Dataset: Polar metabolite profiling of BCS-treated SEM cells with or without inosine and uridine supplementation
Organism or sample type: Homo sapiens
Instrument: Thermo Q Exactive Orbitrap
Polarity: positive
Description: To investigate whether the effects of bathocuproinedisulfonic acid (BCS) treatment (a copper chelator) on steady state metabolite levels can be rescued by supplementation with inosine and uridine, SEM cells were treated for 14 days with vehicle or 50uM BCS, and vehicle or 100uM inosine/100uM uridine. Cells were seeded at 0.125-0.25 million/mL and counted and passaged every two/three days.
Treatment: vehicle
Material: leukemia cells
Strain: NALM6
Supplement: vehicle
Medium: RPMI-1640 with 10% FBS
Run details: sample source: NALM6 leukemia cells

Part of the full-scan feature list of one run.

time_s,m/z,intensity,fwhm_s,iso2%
368,283.079,9.2e4,9,-
369,205.082,3.3e5,17,-
369,113.107,1.4e5,12,-
369,404.118,1.1e5,28,-
369,131.053,9.9e4,13,-
369,275.075,9.7e4,5,-
369,161.165,7.7e4,8,-
370,157.061,4.6e5,18,-
370,306.081,1.6e5,21,-
370,614.482,1.4e5,93,-
370,158.096,1.4e5,164,-
370,152.034,1.2e5,33,-
370,297.134,1.1e5,23,-
370,438.220,1.1e5,33,-
370,174.128,1.1e5,80,-
370,84.508,1.0e5,15,-
370,518.257,9.6e4,27,-
372,187.108,5.9e5,17,-
372,217.118,4.2e5,16,-
372,206.102,2.9e5,18,-
372,320.078,2.2e5,23,-
372,189.123,2.1e5,24,-
372,129.139,2.1e5,12,-
372,168.150,1.5e5,10,-
372,227.065,1.3e5,9,-
372,435.208,9.9e4,7,-
372,273.108,9.8e4,8,-
372,433.330,9.6e4,16,-
372,345.165,9.1e4,5,-
373,261.144,4.7e5,18,-
373,135.092,1.5e5,9,-
373,136.039,1.4e5,95,-
373,176.092,1.4e5,14,-
374,178.134,2.7e5,13,-
374,278.123,2.3e5,20,-
374,187.071,1.8e5,24,-
374,258.061,1.6e5,15,-
374,242.066,1.5e5,28,-
374,117.077,1.3e5,32,-
374,542.960,1.1e5,9,-
374,130.086,9.6e4,8,-
374,168.065,9.2e4,16,-
375,441.103,3.1e5,29,-
375,710.997,2.4e5,13,-
375,273.071,2.1e5,17,-
375,462.092,1.7e5,17,-
375,170.081,1.4e5,12,-
375,188.176,1.1e5,36,-
375,286.248,1.1e5,20,-
376,301.053,4.9e5,25,-
376,182.048,4.3e5,16,-
376,258.108,2.2e5,16,-
376,424.108,1.9e5,20,-
376,272.076,1.9e5,29,-
376,173.201,1.8e5,37,-
376,106.050,1.3e5,15,-
376,452.136,1.1e5,10,-
377,257.077,7.9e5,21,-
377,319.063,7.0e5,28,-
377,303.082,4.7e5,16,-
377,538.004,4.0e5,16,-
377,681.029,2.9e5,21,-
377,199.071,2.3e5,14,-
377,115.123,1.9e5,10,-
377,158.045,1.7e5,15,-
377,322.132,1.6e5,13,-
377,554.116,1.5e5,12,-
377,127.050,1.4e5,28,-
377,200.055,1.4e5,18,-
377,327.032,1.4e5,30,-
377,512.416,1.2e5,14,-
377,302.086,1.2e5,17,-
379,244.094,5.4e5,17,-
379,555.112,4.9e5,16,-
379,383.137,4.5e5,22,-
379,247.070,3.8e5,16,-
379,260.076,3.3e5,30,-
379,447.055,3.0e5,15,-
379,263.190,2.8e5,12,-
379,230.066,2.4e5,25,-
379,480.115,2.3e5,16,-
379,708.488,1.7e5,74,-
379,155.010,1.7e5,16,-
379,462.162,1.7e5,9,-
379,284.134,1.4e5,14,-
379,324.092,1.3e5,15,-
379,297.081,1.3e5,7,-
379,400.305,1.2e5,38,-
379,225.039,1.2e5,16,-
379,280.162,1.1e5,27,-
380,170.092,9.5e5,18,-
380,233.065,7.5e5,17,-
380,463.088,7.2e5,21,-
380,384.152,5.9e5,22,-
380,243.050,4.2e5,24,-
380,247.093,4.1e5,12,-
380,323.108,3.8e5,24,-
380,144.096,3.3e5,17,-
380,533.131,2.9e5,13,-
380,190.107,2.5e5,85,-
380,391.123,2.4e5,16,-
380,277.055,2.0e5,28,-
380,188.055,2.0e5,15,-
380,201.039,2.0e5,28,-
380,344.133,1.7e5,17,-
380,244.081,1.7e5,23,-
380,184.060,1.6e5,74,-
380,433.109,1.4e5,17,-
380,164.092,1.4e5,27,-
380,182.073,1.3e5,5,-
380,363.091,1.1e5,15,-
381,116.038,4.1e5,16,-
381,485.070,2.8e5,23,-
381,87.044,2.8e5,18,-
381,347.097,2.7e5,22,-
381,201.087,2.3e5,25,-
381,71.013,2.2e5,15,-
381,246.061,2.0e5,23,-
381,423.092,2.0e5,13,-
381,515.120,1.9e5,16,-
381,171.029,1.7e5,15,-
381,229.082,1.7e5,30,-
381,97.028,1.5e5,14,-
381,752.513,1.4e5,10,-
381,377.088,1.3e5,7,-
381,129.091,1.3e5,10,-
381,160.060,1.3e5,27,-
381,506.257,1.3e5,32,-
381,357.081,1.2e5,23,-
382,289.072,8.9e5,22,-
382,156.075,7.6e5,14,-
382,234.097,7.5e5,61,-
382,172.060,6.7e5,58,-
382,183.029,5.1e5,14,-
382,424.089,4.7e5,20,-
382,149.044,4.6e5,17,-
382,173.081,4.0e5,17,-
382,142.096,3.6e5,15,-
382,103.039,3.1e5,31,-
382,119.034,3.1e5,18,-
382,85.028,3.0e5,21,-
382,386.169,2.6e5,18,-
382,155.034,2.3e5,21,-
382,129.064,2.1e5,20,-
382,271.062,2.1e5,22,-
382,288.076,2.1e5,23,-
382,280.074,2.0e5,20,-
382,198.089,1.9e5,16,-
382,274.103,1.9e5,18,-
382,194.113,1.7e5,9,-
382,179.034,1.6e5,13,-
382,194.102,1.1e5,21,-
383,173.056,6.7e5,28,-
383,119.049,6.7e5,16,-
383,147.044,6.1e5,20,-
383,209.044,5.3e5,17,-
383,301.032,3.6e5,23,-
383,156.065,3.5e5,68,-
383,462.361,3.4e5,105,-
383,113.023,3.2e5,23,-
383,173.044,3.0e5,15,-
383,262.063,2.6e5,20,-
383,394.170,2.4e5,20,-
383,73.028,2.0e5,18,-
383,118.065,1.9e5,22,-
383,362.085,1.4e5,13,-
383,127.039,1.4e5,18,-
383,267.083,1.0e5,10,-
383,438.221,9.6e4,12,-
384,399.146,7.3e5,14,-
384,389.119,6.5e5,14,-
384,141.018,4.2e5,16,-
384,453.173,2.5e5,15,-
384,150.076,1.8e5,59,-
384,326.084,1.7e5,29,-
384,308.133,1.7e5,30,-
384,763.597,1.7e5,68,-
384,205.097,1.4e5,9,-
384,124.039,1.3e5,12,-
384,556.115,1.3e5,12,-
385,162.040,6.0e5,21,-
385,367.049,5.3e5,18,-
385,163.116,5.1e5,22,-
385,174.076,4.8e5,59,-
385,221.113,4.3e5,38,-
385,498.167,1.8e5,6,-
385,339.139,1.6e5,13,-
385,203.055,1.5e5,23,-
387,185.044,2.1e5,40,-
387,725.019,2.0e5,12,-
387,380.155,1.9e5,17,-
387,450.170,1.6e5,15,-
387,325.123,1.6e5,12,-
387,199.060,1.4e5,21,-
387,349.039,1.3e5,15,-
387,277.102,1.2e5,14,-
388,246.001,5.6e5,18,-
388,167.034,2.1e5,69,-
388,366.053,1.4e5,17,-
388,410.129,1.2e5,8,-
